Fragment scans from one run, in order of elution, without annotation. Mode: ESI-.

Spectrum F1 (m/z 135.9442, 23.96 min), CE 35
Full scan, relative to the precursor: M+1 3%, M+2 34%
109.941 100%
135.944 70%

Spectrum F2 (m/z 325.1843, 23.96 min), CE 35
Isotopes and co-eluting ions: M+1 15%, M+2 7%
91.078 7%
136.076 3%
183.011 7%
325.184 100%

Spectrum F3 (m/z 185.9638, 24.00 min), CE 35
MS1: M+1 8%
60.992 100%
61.995 47%
76.967 29%
91.075 39%
91.080 48%
102.045 33%
115.960 76%

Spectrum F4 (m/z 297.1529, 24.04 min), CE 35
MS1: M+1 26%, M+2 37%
75.945 4%
91.077 9%
166.931 4%
183.011 6%
227.988 5%
297.153 100%

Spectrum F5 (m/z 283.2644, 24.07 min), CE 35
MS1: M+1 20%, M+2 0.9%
91.078 1%
283.264 100%

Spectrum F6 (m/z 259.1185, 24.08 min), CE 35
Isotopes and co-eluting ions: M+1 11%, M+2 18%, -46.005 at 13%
64.050 27%
85.028 39%
87.008 100%
91.075 40%
97.065 73%
113.060 41%
137.867 32%
203.959 28%
259.120 77%

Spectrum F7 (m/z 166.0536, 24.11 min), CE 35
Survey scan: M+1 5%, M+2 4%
68.995 4%
79.956 35%
80.964 4%
166.054 100%

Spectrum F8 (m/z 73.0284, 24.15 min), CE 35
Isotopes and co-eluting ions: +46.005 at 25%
50.937 1%
54.414 1%
55.147 1%
59.963 1%
70.504 1%
73.028 100%

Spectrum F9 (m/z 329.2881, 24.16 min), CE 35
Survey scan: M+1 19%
74.990 14%
78.961 10%
91.078 22%
96.032 12%
274.894 25%
311.277 25%
313.256 14%
329.290 100%

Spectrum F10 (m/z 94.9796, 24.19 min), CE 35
76.969 100%
94.980 24%

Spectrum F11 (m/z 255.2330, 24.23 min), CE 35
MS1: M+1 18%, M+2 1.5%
255.203 1%
255.233 100%

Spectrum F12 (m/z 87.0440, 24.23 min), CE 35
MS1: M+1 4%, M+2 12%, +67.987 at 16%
56.608 1%
72.949 1%
87.044 100%

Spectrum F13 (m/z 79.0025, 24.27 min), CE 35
58.993 4%
60.992 100%

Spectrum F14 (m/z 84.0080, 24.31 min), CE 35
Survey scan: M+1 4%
52.771 95%
53.018 83%
53.869 75%
61.142 83%
63.805 87%
75.009 100%
76.743 90%

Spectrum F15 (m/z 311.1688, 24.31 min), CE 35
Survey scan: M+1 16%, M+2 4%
53.044 1%
60.992 2%
130.132 2%
183.011 7%
311.169 100%

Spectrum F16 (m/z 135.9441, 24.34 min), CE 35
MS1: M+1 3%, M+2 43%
109.941 100%
135.944 68%

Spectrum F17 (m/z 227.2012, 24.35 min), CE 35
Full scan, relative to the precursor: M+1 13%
57.033 3%
73.028 3%
74.951 2%
87.008 2%
97.065 2%
101.033 2%
154.045 2%
183.137 2%
227.202 100%

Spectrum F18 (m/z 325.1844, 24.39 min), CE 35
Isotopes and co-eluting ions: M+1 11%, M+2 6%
91.077 5%
121.162 2%
183.011 8%
325.184 100%

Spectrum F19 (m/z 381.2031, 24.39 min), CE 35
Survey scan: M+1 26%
87.044 18%
91.075 5%
91.080 4%
193.134 5%
237.125 100%

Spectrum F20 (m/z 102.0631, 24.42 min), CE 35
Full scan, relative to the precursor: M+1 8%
57.033 4%
60.992 57%
66.009 2%
91.079 3%
102.063 100%

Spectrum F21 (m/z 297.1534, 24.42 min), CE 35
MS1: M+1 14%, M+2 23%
91.077 7%
183.012 10%
297.153 100%

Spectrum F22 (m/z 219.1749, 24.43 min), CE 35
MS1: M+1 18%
71.002 2%
98.061 3%
143.070 2%
163.039 7%
181.219 2%
201.113 7%
219.175 100%

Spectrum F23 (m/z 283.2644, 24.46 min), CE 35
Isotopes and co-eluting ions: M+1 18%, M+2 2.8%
283.264 100%

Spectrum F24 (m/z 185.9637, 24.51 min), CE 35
60.992 100%
77.078 40%
87.007 45%
114.957 61%
115.961 68%
125.096 47%

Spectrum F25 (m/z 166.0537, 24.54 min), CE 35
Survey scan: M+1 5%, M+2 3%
68.995 4%
79.956 37%
80.964 4%
166.054 100%

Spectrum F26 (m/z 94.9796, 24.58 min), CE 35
76.969 100%
94.980 23%

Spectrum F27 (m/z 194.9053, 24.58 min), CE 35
54.052 4%
66.005 4%
150.019 66%
163.015 4%
165.043 10%
165.161 5%
176.895 43%
176.928 21%
194.905 100%

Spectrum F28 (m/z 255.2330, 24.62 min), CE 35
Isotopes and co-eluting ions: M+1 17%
255.204 1%
255.233 100%

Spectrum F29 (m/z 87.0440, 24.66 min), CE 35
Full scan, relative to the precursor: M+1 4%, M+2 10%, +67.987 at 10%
71.443 1%
79.268 1%
87.044 100%

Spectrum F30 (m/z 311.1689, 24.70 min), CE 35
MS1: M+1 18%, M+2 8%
60.992 3%
183.012 6%
260.075 2%
311.169 100%

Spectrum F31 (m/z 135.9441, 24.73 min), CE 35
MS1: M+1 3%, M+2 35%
109.941 100%
135.944 72%

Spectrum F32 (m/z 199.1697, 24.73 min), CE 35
57.033 3%
58.993 12%
68.994 10%
84.033 2%
89.004 2%
91.079 2%
99.005 3%
111.080 2%
128.996 54%
146.986 6%
155.107 4%
180.943 3%
199.170 100%

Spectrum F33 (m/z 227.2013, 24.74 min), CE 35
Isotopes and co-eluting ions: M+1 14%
57.033 3%
71.066 2%
73.028 5%
83.049 2%
91.077 3%
97.065 3%
113.023 3%
144.999 3%
154.833 2%
186.944 2%
188.027 3%
196.978 3%
227.202 100%

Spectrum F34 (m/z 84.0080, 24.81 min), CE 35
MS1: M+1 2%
55.313 65%
58.985 68%
59.776 100%
62.998 96%
66.606 77%
79.347 77%
81.400 74%
84.008 75%

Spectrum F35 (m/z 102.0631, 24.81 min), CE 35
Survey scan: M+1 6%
57.033 3%
59.024 2%
60.992 74%
73.028 3%
91.075 3%
91.080 3%
102.063 100%

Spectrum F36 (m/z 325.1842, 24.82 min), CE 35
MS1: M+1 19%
91.079 5%
163.003 3%
183.011 9%
325.184 100%

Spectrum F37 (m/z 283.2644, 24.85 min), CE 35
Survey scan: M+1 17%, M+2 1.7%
83.049 1%
273.206 1%
283.264 100%

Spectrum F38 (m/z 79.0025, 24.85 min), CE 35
58.993 5%
60.992 100%

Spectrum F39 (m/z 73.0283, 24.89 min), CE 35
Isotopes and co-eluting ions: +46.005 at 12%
57.088 1%
60.546 1%
73.028 100%

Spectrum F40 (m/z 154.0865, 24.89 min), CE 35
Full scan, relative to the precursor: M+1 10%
59.012 11%
83.049 9%
91.077 9%
111.044 17%
154.087 100%

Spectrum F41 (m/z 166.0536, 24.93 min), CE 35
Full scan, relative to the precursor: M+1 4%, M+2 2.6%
68.995 3%
79.956 36%
80.964 4%
166.054 100%

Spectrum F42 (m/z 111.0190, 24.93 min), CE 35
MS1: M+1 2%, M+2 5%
60.915 1%
111.019 100%

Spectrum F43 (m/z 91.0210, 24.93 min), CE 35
59.013 7%
74.990 100%
75.961 13%
91.021 20%

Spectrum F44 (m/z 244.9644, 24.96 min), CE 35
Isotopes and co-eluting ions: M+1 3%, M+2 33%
57.033 65%
59.013 43%
60.992 100%
83.110 39%
87.008 67%
99.044 37%
115.028 36%
235.798 33%

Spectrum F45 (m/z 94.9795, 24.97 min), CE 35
76.969 100%
94.980 25%

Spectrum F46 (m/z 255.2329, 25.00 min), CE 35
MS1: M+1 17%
255.203 1%
255.233 100%
255.288 1%

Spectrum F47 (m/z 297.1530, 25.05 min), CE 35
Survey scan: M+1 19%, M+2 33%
54.072 4%
79.944 6%
85.993 5%
91.079 7%
110.902 6%
183.011 14%
297.153 100%

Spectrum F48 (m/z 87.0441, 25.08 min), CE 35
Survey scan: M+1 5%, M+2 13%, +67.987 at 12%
52.777 1%
57.182 1%
58.117 1%
59.313 1%
72.073 1%
75.395 1%
77.300 1%
78.211 1%
87.044 100%

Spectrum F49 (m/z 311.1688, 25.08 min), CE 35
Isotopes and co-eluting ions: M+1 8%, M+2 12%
183.011 7%
219.882 2%
311.169 100%

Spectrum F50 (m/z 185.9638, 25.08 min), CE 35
52.025 34%
60.992 100%
61.995 65%
74.087 35%
80.065 44%
114.957 53%
115.961 92%

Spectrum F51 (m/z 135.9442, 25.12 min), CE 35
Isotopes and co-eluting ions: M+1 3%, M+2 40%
109.941 100%
135.944 68%

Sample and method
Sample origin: Mus musculus
MS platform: Thermo Q Exactive Orbitrap
Treatment: IL-2 and IL-15 stimulation
Material: primary NK cells from spleen
Title: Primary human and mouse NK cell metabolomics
